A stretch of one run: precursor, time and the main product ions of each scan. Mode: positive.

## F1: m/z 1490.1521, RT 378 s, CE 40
moderate at m/z 125.0001.
major at m/z 184.0735; 788.6170.

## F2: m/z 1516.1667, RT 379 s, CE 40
moderate at m/z 125.0001.
major at m/z 184.0735; 788.6169.

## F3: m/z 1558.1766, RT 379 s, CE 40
moderate at m/z 125.0001.
major at m/z 184.0734; 788.6166.

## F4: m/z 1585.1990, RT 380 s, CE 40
minor at m/z 185.0768; 788.6170; 789.6202.
moderate at m/z 125.0001; 814.6326; 815.6357.
major at m/z 184.0735.

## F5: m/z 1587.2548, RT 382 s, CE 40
minor at m/z 788.6180; 789.6205; 798.6376; 799.6413; 815.6365; 816.6393.
moderate at m/z 125.0001; 185.0769; 1587.2510.
major at m/z 184.0736.

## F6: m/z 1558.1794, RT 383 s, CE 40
minor at m/z 185.0768.
moderate at m/z 125.0001; 788.6169; 789.6199.
major at m/z 184.0734.

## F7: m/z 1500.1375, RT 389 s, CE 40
minor at m/z 105.0706; 107.0860; 123.1173; 135.1169; 184.0736; 266.2842; 308.2951; 365.2639; 392.2846; 393.2941; 746.5753; 747.5788; 754.5727; 755.5783.
moderate at m/z 109.1016; 121.1015; 363.2896; 364.2553; 392.3237; 613.5563; 614.5601.
major at m/z 391.3209; 605.5509; 606.5541.

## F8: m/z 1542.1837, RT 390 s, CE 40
minor at m/z 605.5508; 655.5669; 788.6182.
moderate at m/z 125.0001.
major at m/z 184.0735; 796.6218.

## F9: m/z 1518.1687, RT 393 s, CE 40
minor at m/z 746.6030.
moderate at m/z 125.0001; 605.5511; 631.5667; 772.6221.
major at m/z 184.0735.

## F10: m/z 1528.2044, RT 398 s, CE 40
minor at m/z 185.0769; 772.6227; 773.6252.
moderate at m/z 125.0002; 748.6223; 774.6367.
major at m/z 184.0735.

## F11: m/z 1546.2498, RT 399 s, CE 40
minor at m/z 748.6218; 772.6221; 773.6254.
moderate at m/z 125.0001; 774.6366; 1546.2498.
major at m/z 184.0735.

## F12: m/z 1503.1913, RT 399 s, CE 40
minor at m/z 185.0769.
moderate at m/z 125.0001; 748.6223; 749.6253.
major at m/z 184.0735.

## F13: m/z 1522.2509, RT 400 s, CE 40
moderate at m/z 125.0000; 748.6218; 774.6371; 1522.2507.
major at m/z 184.0734.

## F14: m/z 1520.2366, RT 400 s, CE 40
minor at m/z 774.6371.
moderate at m/z 125.0001; 748.6223; 772.6219; 1520.2379.
major at m/z 184.0735.

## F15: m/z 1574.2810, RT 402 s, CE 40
minor at m/z 185.0769; 775.6401.
moderate at m/z 125.0001; 774.6376; 800.6527; 1574.2816.
major at m/z 184.0735.

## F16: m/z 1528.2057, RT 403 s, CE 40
minor at m/z 185.0767.
moderate at m/z 125.0001; 774.6374; 775.6407.
major at m/z 184.0734.

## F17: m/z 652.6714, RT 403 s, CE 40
major at m/z 88.1128.

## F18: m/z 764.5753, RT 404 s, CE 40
moderate at m/z 60.0817.
major at m/z 102.1283.

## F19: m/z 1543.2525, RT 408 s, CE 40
moderate at m/z 125.0001; 813.6851.
major at m/z 184.0735.

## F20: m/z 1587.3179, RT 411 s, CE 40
minor at m/z 185.0769; 774.6382; 775.6407; 800.6539; 801.6571.
moderate at m/z 125.0002.
major at m/z 184.0736.

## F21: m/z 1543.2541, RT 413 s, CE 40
minor at m/z 185.0769; 813.6852; 814.6884.
moderate at m/z 125.0001.
major at m/z 184.0735.

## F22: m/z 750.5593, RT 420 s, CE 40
minor at m/z 184.0737.
major at m/z 88.1129.

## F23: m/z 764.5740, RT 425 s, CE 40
moderate at m/z 60.0817.
major at m/z 102.1284.

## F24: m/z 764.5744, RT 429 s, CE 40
moderate at m/z 60.0817.
major at m/z 102.1284.

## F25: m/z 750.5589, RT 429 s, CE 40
major at m/z 88.1128.

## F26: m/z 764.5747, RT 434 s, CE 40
moderate at m/z 60.0817.
major at m/z 102.1284.

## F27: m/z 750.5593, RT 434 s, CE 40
major at m/z 88.1128.

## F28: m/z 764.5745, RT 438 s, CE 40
moderate at m/z 60.0817.
major at m/z 102.1283.

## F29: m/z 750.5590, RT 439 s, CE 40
minor at m/z 102.1283.
major at m/z 88.1128.

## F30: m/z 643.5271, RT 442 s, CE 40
minor at m/z 57.0709; 69.0707; 576.4589; 593.4172.
major at m/z 643.5271.

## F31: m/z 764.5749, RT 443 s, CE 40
moderate at m/z 60.0817.
major at m/z 102.1284.

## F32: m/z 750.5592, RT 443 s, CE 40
minor at m/z 102.1283.
major at m/z 88.1128.

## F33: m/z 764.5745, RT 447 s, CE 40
moderate at m/z 60.0817.
major at m/z 102.1284.

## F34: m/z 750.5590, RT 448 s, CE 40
major at m/z 88.1128.

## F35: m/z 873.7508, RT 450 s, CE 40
minor at m/z 186.0779.
moderate at m/z 86.0972; 125.0002; 185.0771.
major at m/z 184.0736.

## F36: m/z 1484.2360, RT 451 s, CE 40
moderate at m/z 146.9821; 654.6157.
major at m/z 778.6097; 837.6832.

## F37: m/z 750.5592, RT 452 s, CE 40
major at m/z 88.1129.

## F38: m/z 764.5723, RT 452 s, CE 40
moderate at m/z 60.0817.
major at m/z 102.1284.

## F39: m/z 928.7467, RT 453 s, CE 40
minor at m/z 71.0739.
moderate at m/z 86.0973; 125.0003; 870.6954.
major at m/z 184.0738.

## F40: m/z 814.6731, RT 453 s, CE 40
minor at m/z 60.0817.
moderate at m/z 86.0973; 125.0003.
major at m/z 184.0737.

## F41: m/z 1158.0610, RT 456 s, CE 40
major at m/z 577.5175; 603.5330.

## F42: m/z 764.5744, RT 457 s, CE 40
moderate at m/z 60.0817.
major at m/z 102.1284.

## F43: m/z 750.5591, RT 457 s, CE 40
major at m/z 88.1128.

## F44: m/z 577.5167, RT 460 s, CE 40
minor at m/z 55.0552; 57.0707; 67.0552; 69.0711; 71.0864; 81.0706; 83.0866; 95.0863; 102.1286; 109.1012; 114.0336; 149.0605; 149.8534; 288.0658; 296.1853; 301.7717; 301.8103; 460.4219.
moderate at m/z 107.0499.
major at m/z 577.5172.

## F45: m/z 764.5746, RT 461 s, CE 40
moderate at m/z 60.0817.
major at m/z 102.1283.

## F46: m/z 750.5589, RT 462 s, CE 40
minor at m/z 102.1283.
major at m/z 88.1128.

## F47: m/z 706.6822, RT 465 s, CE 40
major at m/z 59.0613.

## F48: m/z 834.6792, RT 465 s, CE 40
minor at m/z 59.0614; 67.0554; 69.0708; 81.0711; 88.1131; 90.0285; 93.0712; 102.1293; 116.9007; 131.8787; 184.0740; 186.0578; 189.2090; 203.0535; 301.2098; 387.2912; 448.3560; 547.4841; 550.8925; 597.8354; 819.0361.
major at m/z 834.6810.

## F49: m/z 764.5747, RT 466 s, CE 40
moderate at m/z 60.0817.
major at m/z 102.1284.

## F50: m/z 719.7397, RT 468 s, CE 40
major at m/z 88.1129.

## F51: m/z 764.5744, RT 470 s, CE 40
moderate at m/z 60.0817.
major at m/z 102.1283.

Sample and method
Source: Homo sapiens
Mass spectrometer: Thermo Q Exactive HF hybrid Orbitrap
Treatment: mock infection (DMEM only)
Strain: A549
Time: 4 days
Material: A549 cells
Dataset: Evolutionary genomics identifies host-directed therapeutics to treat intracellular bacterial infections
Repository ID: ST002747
